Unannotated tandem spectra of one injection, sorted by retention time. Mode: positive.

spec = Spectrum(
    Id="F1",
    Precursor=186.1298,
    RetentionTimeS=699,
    masses=np.array([55.9356, 61.0105, 62.9904, 75.0278, 79.0202, 90.9463, 113.0564, 117.9789, 119.9512, 128.9355, 131.9517, 131.9748, 145.1068, 163.1136]),
    heights=np.array([123, 999, 95, 147, 389, 83, 97, 113, 81, 93, 85, 97, 103, 159])
)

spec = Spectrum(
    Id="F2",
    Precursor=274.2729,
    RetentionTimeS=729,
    masses=np.array([57.0753, 88.0758, 91.0533, 106.0865, 122.0652, 130.0774, 150.8825, 159.0411, 189.8919, 256.2602, 274.2754]),
    heights=np.array([186, 205, 93, 212, 91, 93, 63, 98, 91, 163, 999])
)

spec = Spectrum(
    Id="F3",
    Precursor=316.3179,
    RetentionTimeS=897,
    masses=np.array([164.8764, 247.1508, 304.9755, 316.3225]),
    heights=np.array([87, 164, 64, 999])
)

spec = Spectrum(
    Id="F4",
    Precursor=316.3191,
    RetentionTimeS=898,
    masses=np.array([57.0679, 67.0548, 71.0679, 89.0726, 102.0888, 135.0558, 137.0974, 250.9213, 259.9738, 272.0655, 298.3141, 304.1841]),
    heights=np.array([727, 999, 436, 908, 581, 654, 581, 854, 472, 527, 963, 418])
)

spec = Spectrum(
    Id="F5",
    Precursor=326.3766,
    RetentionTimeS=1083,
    masses=np.array([57.0704, 94.0795, 97.1021, 139.0728, 145.0999, 178.8789, 186.2243, 211.8656, 326.3752]),
    heights=np.array([98, 82, 66, 82, 96, 51, 59, 66, 999])
)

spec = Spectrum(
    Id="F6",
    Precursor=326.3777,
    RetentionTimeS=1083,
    masses=np.array([57.0695, 58.0639, 105.0674, 125.0245, 139.0754, 167.1197, 183.1185, 191.1084, 196.8658, 263.9001, 282.9123, 326.3800]),
    heights=np.array([180, 83, 80, 56, 61, 69, 87, 78, 76, 56, 80, 999])
)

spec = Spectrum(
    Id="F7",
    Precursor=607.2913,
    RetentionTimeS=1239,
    masses=np.array([267.1047, 348.8596, 349.3560, 371.1637, 447.2319, 459.2151, 460.2157, 461.2296, 519.2789, 521.2452, 547.2679, 548.2789, 576.2799, 607.2952]),
    heights=np.array([88, 83, 117, 91, 134, 119, 186, 229, 88, 83, 472, 296, 143, 999])
)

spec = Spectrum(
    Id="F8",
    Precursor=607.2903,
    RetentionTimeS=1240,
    masses=np.array([314.9049, 433.2381, 447.2178, 459.2159, 460.2275, 461.2238, 505.2124, 506.2432, 547.0621, 547.2726, 548.2729, 549.2803, 578.2599, 607.2850]),
    heights=np.array([92, 113, 97, 105, 218, 194, 162, 116, 100, 859, 277, 113, 127, 999])
)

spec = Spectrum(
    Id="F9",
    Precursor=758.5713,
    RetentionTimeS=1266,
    masses=np.array([60.0811, 79.9367, 161.1308, 184.0732, 185.0751, 185.9581, 614.1105, 758.5617]),
    heights=np.array([109, 105, 91, 999, 143, 69, 45, 85])
)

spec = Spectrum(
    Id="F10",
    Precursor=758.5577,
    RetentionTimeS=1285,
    masses=np.array([68.0833, 86.0971, 98.9856, 109.1016, 159.9856, 184.0726, 184.0997, 185.0798, 186.0756, 279.2336, 342.1856, 514.9393, 589.4435, 631.7767]),
    heights=np.array([53, 170, 71, 75, 49, 999, 60, 71, 53, 42, 68, 66, 40, 70])
)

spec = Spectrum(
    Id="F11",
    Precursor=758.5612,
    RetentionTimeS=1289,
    masses=np.array([86.0949, 124.9995, 152.1521, 167.0714, 168.9024, 183.8196, 184.0289, 184.0734, 185.0756, 253.1223, 307.3838, 344.8038, 749.1279, 758.5681]),
    heights=np.array([60, 55, 76, 61, 36, 54, 31, 999, 107, 49, 31, 49, 30, 149])
)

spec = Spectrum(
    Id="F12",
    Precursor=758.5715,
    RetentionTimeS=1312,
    masses=np.array([58.0652, 71.0722, 166.9075, 184.0726, 184.1191, 227.8835, 228.0434, 242.9212, 364.9427, 387.2502, 653.1204, 758.5817]),
    heights=np.array([50, 58, 53, 999, 59, 50, 75, 42, 74, 59, 56, 120])
)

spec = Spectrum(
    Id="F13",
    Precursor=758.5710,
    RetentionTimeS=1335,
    masses=np.array([86.0984, 104.1037, 175.0753, 177.1658, 184.0733, 215.9811, 227.1639, 330.9961, 346.1125, 490.1962, 544.5715, 549.0006, 758.5807]),
    heights=np.array([131, 78, 44, 52, 999, 58, 78, 90, 100, 70, 44, 68, 322])
)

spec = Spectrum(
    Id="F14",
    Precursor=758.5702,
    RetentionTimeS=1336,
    masses=np.array([86.0951, 98.9874, 124.9995, 140.8328, 175.1512, 184.0731, 185.0767, 198.2312, 203.1442, 357.1978, 507.8726, 560.2727, 756.4346, 758.5735]),
    heights=np.array([52, 45, 33, 27, 39, 999, 197, 39, 26, 34, 27, 52, 43, 147])
)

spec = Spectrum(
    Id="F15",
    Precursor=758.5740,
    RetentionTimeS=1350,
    masses=np.array([86.0951, 122.1038, 124.9962, 133.0297, 167.0599, 184.0732, 185.0714, 223.8707, 273.2385, 309.2378, 325.0225, 432.9337, 560.7416, 758.5674]),
    heights=np.array([113, 29, 39, 67, 34, 999, 57, 35, 29, 45, 46, 69, 46, 194])
)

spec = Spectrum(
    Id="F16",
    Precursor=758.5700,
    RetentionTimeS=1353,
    masses=np.array([57.0694, 61.0710, 71.0746, 104.1017, 105.1105, 116.9374, 121.1026, 124.9999, 149.0425, 175.0607, 184.0728, 203.1783, 482.3307, 758.5658]),
    heights=np.array([51, 26, 34, 45, 27, 62, 37, 101, 28, 36, 999, 26, 35, 108])
)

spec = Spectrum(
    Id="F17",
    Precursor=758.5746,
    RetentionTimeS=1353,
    masses=np.array([86.0975, 104.1061, 124.9992, 148.9894, 184.0725, 185.0778, 572.4013, 614.4495, 649.3773, 758.5818]),
    heights=np.array([42, 37, 70, 55, 999, 87, 20, 20, 29, 103])
)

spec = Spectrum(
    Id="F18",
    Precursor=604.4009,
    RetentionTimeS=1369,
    masses=np.array([137.0606, 213.1389, 223.1083, 225.1213, 227.1302, 276.1034, 320.0975, 322.1086, 323.1100, 460.2692, 471.9309, 586.3932, 602.5272, 604.4006]),
    heights=np.array([68, 91, 60, 65, 91, 94, 104, 376, 222, 76, 65, 89, 91, 999])
)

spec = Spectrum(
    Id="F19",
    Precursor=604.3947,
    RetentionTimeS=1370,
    masses=np.array([117.0550, 169.9414, 177.0834, 187.0653, 198.0509, 232.9115, 242.0788, 310.1058, 320.0911, 322.1094, 323.1167, 324.1164, 351.0214, 586.3997]),
    heights=np.array([150, 117, 170, 202, 117, 138, 182, 158, 174, 999, 125, 113, 109, 206])
)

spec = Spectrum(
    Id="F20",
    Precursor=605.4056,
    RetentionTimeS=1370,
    masses=np.array([135.1143, 150.0540, 188.0727, 310.1316, 322.1074, 322.1620, 323.1099, 372.9680, 519.3184, 523.8195, 567.9247, 586.3859, 603.4600, 605.4009]),
    heights=np.array([79, 75, 82, 79, 999, 111, 301, 77, 84, 97, 75, 77, 84, 378])
)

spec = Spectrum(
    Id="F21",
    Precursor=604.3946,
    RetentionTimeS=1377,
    masses=np.array([137.0582, 322.1101, 323.1102, 330.1507, 446.2027, 472.0039, 475.2194, 478.2406, 506.2380, 519.2375, 546.2435, 547.2421, 579.2612, 604.4008]),
    heights=np.array([143, 999, 199, 133, 199, 136, 179, 186, 143, 193, 139, 548, 262, 992])
)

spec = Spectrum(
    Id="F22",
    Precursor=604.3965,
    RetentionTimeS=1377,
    masses=np.array([150.0550, 322.1087, 323.1093, 324.1073, 419.2238, 445.2016, 473.2003, 475.2078, 491.1999, 519.2416, 547.2338, 579.2602, 587.4044, 604.4016]),
    heights=np.array([123, 736, 271, 125, 123, 158, 179, 222, 146, 153, 355, 299, 138, 999])
)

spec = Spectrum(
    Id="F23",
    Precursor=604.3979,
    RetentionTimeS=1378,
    masses=np.array([150.0549, 322.1074, 323.1141, 433.2044, 445.2057, 446.2049, 473.1960, 475.2119, 477.1932, 519.2410, 547.2332, 551.2659, 586.3792, 604.4032]),
    heights=np.array([100, 729, 170, 86, 136, 249, 111, 155, 147, 385, 566, 92, 126, 999])
)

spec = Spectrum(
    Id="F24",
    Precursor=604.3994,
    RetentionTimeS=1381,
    masses=np.array([97.0995, 122.1054, 123.0801, 173.0606, 200.0808, 310.0988, 322.1049, 323.1033, 475.2182, 503.2234, 547.2314, 579.2460, 602.4033, 604.4050]),
    heights=np.array([114, 109, 137, 111, 155, 129, 999, 106, 207, 124, 150, 137, 119, 823])
)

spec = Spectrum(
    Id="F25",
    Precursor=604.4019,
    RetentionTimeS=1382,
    masses=np.array([71.0872, 81.0830, 97.1016, 129.8654, 137.0612, 200.0721, 322.1084, 323.1071, 324.1142, 433.2066, 519.2450, 547.2311, 579.2601, 604.3989]),
    heights=np.array([99, 112, 95, 112, 166, 95, 807, 241, 151, 142, 271, 194, 174, 999])
)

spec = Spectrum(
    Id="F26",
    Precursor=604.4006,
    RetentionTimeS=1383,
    masses=np.array([150.0574, 151.0573, 153.0733, 295.7134, 295.9242, 308.0891, 322.1068, 323.1032, 448.2202, 475.2080, 547.2281, 547.2658, 579.2594, 604.3984]),
    heights=np.array([187, 153, 97, 119, 109, 104, 999, 340, 119, 97, 228, 95, 124, 495])
)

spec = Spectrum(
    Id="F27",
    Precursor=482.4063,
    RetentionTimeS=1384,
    masses=np.array([45.0339, 89.0587, 105.0315, 125.1079, 133.0844, 177.1122, 178.1125, 191.0534, 195.1214, 213.0884, 255.1408, 283.1733, 284.1827, 341.1729]),
    heights=np.array([171, 629, 108, 81, 372, 124, 120, 85, 124, 95, 77, 999, 152, 114])
)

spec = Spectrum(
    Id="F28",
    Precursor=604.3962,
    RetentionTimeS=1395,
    masses=np.array([137.0565, 148.0262, 160.9739, 161.1359, 188.0694, 276.2392, 305.0452, 322.1045, 341.0283, 454.1815, 491.3692, 547.2397, 586.5693, 604.4031]),
    heights=np.array([100, 100, 103, 110, 178, 93, 88, 703, 98, 110, 88, 90, 88, 999])
)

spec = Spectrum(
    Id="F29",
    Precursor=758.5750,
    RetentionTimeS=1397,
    masses=np.array([79.0561, 81.0679, 107.0869, 109.0994, 121.0640, 123.0771, 124.9990, 171.9849, 173.1319, 184.0730, 335.2578, 461.2832, 479.3014, 758.5765]),
    heights=np.array([55, 41, 45, 63, 46, 55, 46, 48, 40, 999, 89, 47, 40, 131])
)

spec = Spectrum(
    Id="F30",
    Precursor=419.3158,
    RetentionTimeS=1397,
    masses=np.array([71.0844, 83.0852, 85.1002, 89.0609, 93.0705, 121.0306, 127.1453, 133.0997, 149.0222, 149.0407, 151.0291, 167.0306, 206.0018, 209.1855]),
    heights=np.array([88, 109, 77, 81, 83, 92, 146, 79, 999, 139, 105, 73, 101, 73])
)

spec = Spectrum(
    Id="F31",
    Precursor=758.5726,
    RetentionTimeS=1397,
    masses=np.array([56.0082, 69.0715, 95.0841, 105.0697, 109.1075, 119.0868, 121.1028, 124.9970, 152.8075, 182.0915, 184.0736, 301.2222, 479.2960, 758.5676]),
    heights=np.array([45, 46, 121, 53, 45, 79, 137, 67, 54, 48, 999, 77, 62, 115])
)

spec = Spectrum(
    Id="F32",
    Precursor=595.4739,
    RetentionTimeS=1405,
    masses=np.array([57.0348, 67.0779, 85.1007, 93.0697, 133.1287, 137.1290, 147.1189, 173.1470, 181.1562, 191.1469, 201.1666, 256.2249, 269.3274, 595.4730]),
    heights=np.array([187, 137, 141, 106, 124, 91, 132, 111, 106, 124, 156, 91, 111, 999])
)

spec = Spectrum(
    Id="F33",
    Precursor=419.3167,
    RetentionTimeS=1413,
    masses=np.array([45.0348, 57.0701, 71.0914, 72.0898, 81.0783, 85.1025, 121.0420, 127.1457, 149.0225, 150.0263, 174.9944, 228.9848, 288.1290, 307.1093]),
    heights=np.array([83, 266, 142, 79, 89, 116, 86, 88, 999, 149, 94, 109, 99, 91])
)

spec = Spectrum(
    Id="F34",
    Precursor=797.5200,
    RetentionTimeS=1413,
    masses=np.array([79.0562, 81.0712, 85.0267, 85.0460, 95.0850, 127.0379, 153.1063, 335.2555, 497.3279, 519.2961, 520.3003, 521.2883, 615.4975, 797.5248]),
    heights=np.array([73, 55, 69, 72, 59, 56, 65, 117, 60, 408, 126, 55, 56, 999])
)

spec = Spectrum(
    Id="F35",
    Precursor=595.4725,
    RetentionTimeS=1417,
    masses=np.array([79.0533, 81.0683, 93.0684, 95.0854, 107.0869, 109.0993, 121.1012, 133.1017, 149.1314, 159.1195, 161.1345, 173.1304, 224.0622, 595.4742]),
    heights=np.array([141, 132, 82, 89, 102, 103, 76, 92, 81, 97, 109, 82, 87, 999])
)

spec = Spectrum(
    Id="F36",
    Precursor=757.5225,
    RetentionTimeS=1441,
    masses=np.array([79.0536, 81.0707, 93.0703, 117.0684, 121.0997, 123.1163, 131.0847, 149.1318, 159.1176, 184.0730, 261.2223, 335.2549, 369.2383, 757.5291]),
    heights=np.array([42, 46, 40, 56, 58, 42, 91, 42, 48, 999, 42, 72, 51, 137])
)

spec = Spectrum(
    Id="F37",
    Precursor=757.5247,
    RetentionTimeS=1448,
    masses=np.array([81.0708, 86.0975, 95.0853, 105.0687, 121.1018, 123.1176, 149.0967, 159.1167, 184.0727, 185.0753, 261.2230, 405.2644, 479.3022, 757.5244]),
    heights=np.array([70, 43, 60, 68, 48, 44, 47, 40, 999, 58, 46, 40, 42, 100])
)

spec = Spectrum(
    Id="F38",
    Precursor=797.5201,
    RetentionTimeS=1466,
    masses=np.array([94.0726, 95.0845, 109.0299, 113.1079, 136.1170, 163.1480, 203.0029, 301.2041, 359.1955, 519.2936, 520.2991, 521.3074, 522.3107, 797.5236]),
    heights=np.array([67, 118, 78, 71, 89, 82, 87, 74, 67, 623, 145, 67, 111, 999])
)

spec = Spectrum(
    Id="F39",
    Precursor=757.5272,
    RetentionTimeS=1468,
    masses=np.array([57.0694, 81.0684, 85.0276, 95.0724, 99.0791, 108.0003, 123.1152, 133.0619, 135.0831, 135.1196, 184.0719, 185.0769, 305.2471, 757.5327]),
    heights=np.array([71, 120, 41, 51, 42, 47, 42, 45, 62, 75, 999, 144, 47, 91])
)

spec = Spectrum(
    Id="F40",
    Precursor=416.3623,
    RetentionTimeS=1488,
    masses=np.array([79.0534, 81.0688, 91.0531, 95.0861, 105.0686, 108.0576, 123.0800, 150.0657, 151.0749, 152.0764, 163.1098, 177.0910, 191.1053, 416.3656]),
    heights=np.array([49, 98, 52, 49, 58, 52, 77, 62, 999, 133, 55, 134, 81, 172])
)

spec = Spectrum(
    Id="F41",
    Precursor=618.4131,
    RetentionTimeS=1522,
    masses=np.array([335.2564, 336.1226, 337.1217, 341.3031, 445.1970, 446.2112, 447.2165, 474.2043, 475.2132, 487.2161, 533.2574, 561.2493, 593.2747, 618.4087]),
    heights=np.array([134, 113, 89, 113, 87, 108, 91, 85, 149, 76, 352, 999, 405, 271])
)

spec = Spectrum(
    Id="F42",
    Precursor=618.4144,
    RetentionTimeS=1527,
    masses=np.array([261.2184, 334.1093, 335.2585, 336.1233, 446.2072, 447.2186, 474.2030, 475.2113, 519.2086, 533.2549, 561.2482, 589.2397, 593.2756, 618.4138]),
    heights=np.array([127, 151, 229, 269, 119, 163, 211, 162, 123, 539, 999, 120, 382, 377])
)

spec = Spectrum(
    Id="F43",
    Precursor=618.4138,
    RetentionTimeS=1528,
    masses=np.array([261.2194, 335.2580, 336.1233, 341.3062, 446.2085, 447.2211, 473.1972, 474.2052, 475.2130, 519.2062, 533.2552, 561.2501, 593.2747, 618.4162]),
    heights=np.array([149, 93, 251, 102, 149, 133, 97, 183, 239, 110, 570, 999, 364, 440])
)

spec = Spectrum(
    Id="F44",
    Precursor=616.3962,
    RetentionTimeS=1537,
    masses=np.array([119.0838, 121.1036, 151.0712, 154.0938, 233.1574, 249.8688, 256.0812, 261.2214, 317.2422, 334.1067, 335.1072, 335.2541, 337.1214, 616.3993]),
    heights=np.array([95, 105, 83, 97, 80, 108, 78, 85, 108, 999, 224, 136, 89, 523])
)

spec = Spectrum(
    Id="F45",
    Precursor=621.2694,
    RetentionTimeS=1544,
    masses=np.array([89.0601, 100.0732, 109.0996, 137.0589, 170.0774, 262.2273, 335.2548, 447.2161, 533.2584, 561.2542, 562.2495, 564.2612, 593.2715, 621.2731]),
    heights=np.array([111, 113, 152, 438, 113, 115, 207, 150, 401, 549, 198, 113, 131, 999])
)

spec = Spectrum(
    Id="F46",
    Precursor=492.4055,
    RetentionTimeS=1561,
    masses=np.array([113.0388, 135.0771, 141.9810, 200.9747, 203.1853, 270.2433, 288.1283, 293.1527, 299.2788, 323.1044, 401.3709, 452.8342, 470.2784, 492.4033]),
    heights=np.array([112, 83, 79, 85, 94, 999, 79, 105, 79, 88, 83, 99, 79, 620])
)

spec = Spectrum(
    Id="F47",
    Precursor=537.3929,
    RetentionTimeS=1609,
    masses=np.array([73.0467, 147.0653, 149.0440, 221.0846, 281.0503, 282.2812, 283.0463, 299.0651, 299.3075, 301.0673, 341.0184, 415.0377, 503.1014, 537.3967]),
    heights=np.array([103, 195, 120, 151, 405, 199, 233, 190, 95, 97, 123, 98, 139, 999])
)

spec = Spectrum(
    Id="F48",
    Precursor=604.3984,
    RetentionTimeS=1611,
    masses=np.array([96.0562, 110.0298, 199.0626, 200.0697, 227.1978, 235.0751, 240.1053, 248.2106, 310.1037, 320.0939, 322.1039, 323.1143, 586.3958, 604.4025]),
    heights=np.array([199, 89, 95, 228, 106, 91, 128, 87, 104, 106, 999, 89, 206, 860])
)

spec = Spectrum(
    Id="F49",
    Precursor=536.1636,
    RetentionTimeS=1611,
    masses=np.array([73.0463, 74.0473, 147.0647, 149.0460, 167.0556, 177.0548, 265.0206, 281.0500, 282.0503, 299.0599, 326.9691, 415.0356, 503.1119, 504.1125]),
    heights=np.array([427, 187, 739, 365, 282, 192, 205, 999, 485, 524, 207, 357, 325, 197])
)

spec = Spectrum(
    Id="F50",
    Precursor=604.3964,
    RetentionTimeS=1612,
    masses=np.array([81.0705, 97.1149, 121.0661, 128.1395, 198.0541, 200.0706, 251.0497, 322.1051, 323.1094, 324.1084, 337.2727, 495.2470, 586.3769, 604.3983]),
    heights=np.array([107, 109, 91, 130, 85, 177, 93, 923, 173, 85, 89, 83, 171, 999])
)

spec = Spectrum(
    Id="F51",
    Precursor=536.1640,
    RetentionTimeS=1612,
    masses=np.array([73.0468, 147.0656, 149.0441, 167.0556, 207.0287, 281.0495, 282.0475, 283.0506, 299.0604, 300.0631, 415.0324, 503.1068, 504.1072, 505.1082]),
    heights=np.array([249, 327, 339, 135, 126, 999, 201, 160, 415, 159, 224, 249, 210, 142])
)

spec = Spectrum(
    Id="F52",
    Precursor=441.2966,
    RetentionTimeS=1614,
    masses=np.array([45.0319, 46.0640, 65.0378, 81.0687, 85.1066, 97.1015, 115.0744, 123.1152, 128.0688, 151.0724, 177.1700, 315.1596, 423.3766, 441.3008]),
    heights=np.array([80, 70, 77, 70, 70, 130, 90, 83, 82, 70, 77, 74, 70, 999])
)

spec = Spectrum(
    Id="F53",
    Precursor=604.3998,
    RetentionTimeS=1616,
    masses=np.array([45.0340, 111.0739, 123.0794, 150.0534, 162.0579, 184.9585, 200.0695, 227.1247, 268.0933, 322.1032, 519.2808, 586.3962, 602.5139, 604.3997]),
    heights=np.array([103, 101, 103, 101, 137, 115, 252, 161, 120, 713, 125, 108, 137, 999])
)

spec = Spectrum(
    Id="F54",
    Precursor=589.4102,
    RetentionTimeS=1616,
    masses=np.array([74.1008, 81.0700, 95.0790, 107.0830, 110.1227, 123.1133, 134.0398, 145.0303, 149.0593, 163.1443, 177.0539, 178.0567, 587.4601, 589.4147]),
    heights=np.array([50, 96, 42, 35, 47, 41, 41, 181, 83, 46, 999, 115, 38, 238])
)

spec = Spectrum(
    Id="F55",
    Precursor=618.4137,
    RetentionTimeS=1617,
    masses=np.array([67.0529, 95.0861, 123.1155, 137.0611, 199.0547, 200.0705, 277.1076, 308.1314, 308.2274, 318.1164, 336.1220, 337.1285, 600.4084, 618.4122]),
    heights=np.array([109, 107, 67, 69, 68, 62, 62, 121, 67, 122, 999, 194, 101, 902])
)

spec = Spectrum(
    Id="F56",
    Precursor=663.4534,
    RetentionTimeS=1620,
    masses=np.array([57.0699, 251.0451, 383.1422, 439.2014, 440.2072, 495.2665, 496.2702, 497.2456, 497.2757, 551.3228, 552.3353, 607.3885, 608.3822, 663.4604]),
    heights=np.array([258, 158, 381, 775, 370, 999, 601, 123, 213, 211, 161, 341, 205, 521])
)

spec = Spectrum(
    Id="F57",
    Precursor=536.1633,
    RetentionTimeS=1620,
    masses=np.array([73.0461, 91.0566, 147.0648, 149.0474, 167.0541, 281.0509, 282.0504, 299.0605, 326.9654, 327.9660, 415.0364, 503.1072, 505.1137, 520.1425]),
    heights=np.array([445, 114, 395, 164, 192, 999, 156, 457, 150, 127, 188, 173, 136, 116])
)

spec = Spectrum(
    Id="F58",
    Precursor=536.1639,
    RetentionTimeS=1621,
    masses=np.array([73.0466, 91.0569, 147.0657, 149.0445, 167.0559, 221.0870, 281.0510, 282.0527, 283.0500, 299.0631, 300.0639, 326.9667, 415.0406, 503.1122]),
    heights=np.array([540, 160, 409, 283, 206, 162, 999, 224, 145, 383, 203, 133, 240, 279])
)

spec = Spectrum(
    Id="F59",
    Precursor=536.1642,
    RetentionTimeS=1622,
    masses=np.array([73.0464, 147.0650, 149.0446, 167.0545, 221.0846, 281.0500, 282.0512, 283.0477, 299.0609, 326.9688, 415.0367, 503.1089, 504.1090, 505.1125]),
    heights=np.array([559, 504, 377, 116, 113, 999, 318, 157, 282, 177, 177, 240, 128, 131])
)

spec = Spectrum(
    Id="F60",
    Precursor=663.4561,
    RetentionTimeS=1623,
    masses=np.array([57.0700, 175.1365, 383.1358, 384.1449, 385.1516, 439.2026, 440.2057, 495.2687, 496.2720, 497.2733, 551.3484, 607.3940, 608.3975, 663.4542]),
    heights=np.array([180, 92, 184, 98, 108, 619, 172, 999, 328, 152, 120, 92, 124, 544])
)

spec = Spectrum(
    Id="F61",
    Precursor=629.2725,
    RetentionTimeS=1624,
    masses=np.array([109.0996, 123.0388, 266.9915, 281.0533, 283.2957, 302.2893, 341.2082, 405.1398, 423.3193, 484.2284, 527.2020, 569.2559, 598.2545, 629.2739]),
    heights=np.array([42, 37, 33, 38, 58, 46, 41, 38, 39, 39, 33, 42, 41, 999])
)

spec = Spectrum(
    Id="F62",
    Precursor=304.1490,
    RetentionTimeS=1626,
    masses=np.array([180.0769, 188.0872, 193.0767, 200.0830, 201.0912, 207.0899, 208.0981, 215.1060, 223.1237, 230.1295, 237.1194, 238.1264, 244.1275, 258.1252]),
    heights=np.array([75, 61, 85, 99, 53, 94, 122, 59, 52, 53, 999, 69, 363, 141])
)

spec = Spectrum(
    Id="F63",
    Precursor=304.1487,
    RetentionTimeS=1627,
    masses=np.array([180.0706, 187.0772, 193.0790, 200.0842, 201.0903, 207.0919, 208.1008, 230.1303, 237.1191, 238.1211, 244.1261, 249.1216, 258.1268, 274.1412]),
    heights=np.array([140, 84, 145, 92, 89, 79, 78, 91, 999, 180, 432, 97, 75, 105])
)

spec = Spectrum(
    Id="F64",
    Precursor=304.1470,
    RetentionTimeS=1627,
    masses=np.array([180.0743, 193.0756, 194.0862, 199.0773, 200.0833, 201.0710, 201.0918, 207.0918, 209.0947, 230.1303, 237.1201, 238.1211, 244.1275, 249.1159]),
    heights=np.array([73, 141, 67, 64, 159, 64, 175, 103, 70, 72, 999, 86, 341, 72])
)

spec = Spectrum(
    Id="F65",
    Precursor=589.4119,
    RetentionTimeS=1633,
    masses=np.array([145.0287, 163.0711, 168.0518, 177.0537, 178.0573, 197.0010, 200.1360, 216.0714, 231.1740, 257.2456, 323.1287, 342.1629, 349.1132, 589.4140]),
    heights=np.array([145, 117, 86, 999, 154, 69, 83, 76, 105, 76, 83, 110, 74, 300])
)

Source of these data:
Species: Nepenthes x ventrata
Instrument: Bruker Daltonics maXis series
Sample: treatment: fed Drosophila melanogaster; extract: polar (methanol buffer); time: 72 h; material: pitcher tissue; method: concentrated injection, positive mode
Title: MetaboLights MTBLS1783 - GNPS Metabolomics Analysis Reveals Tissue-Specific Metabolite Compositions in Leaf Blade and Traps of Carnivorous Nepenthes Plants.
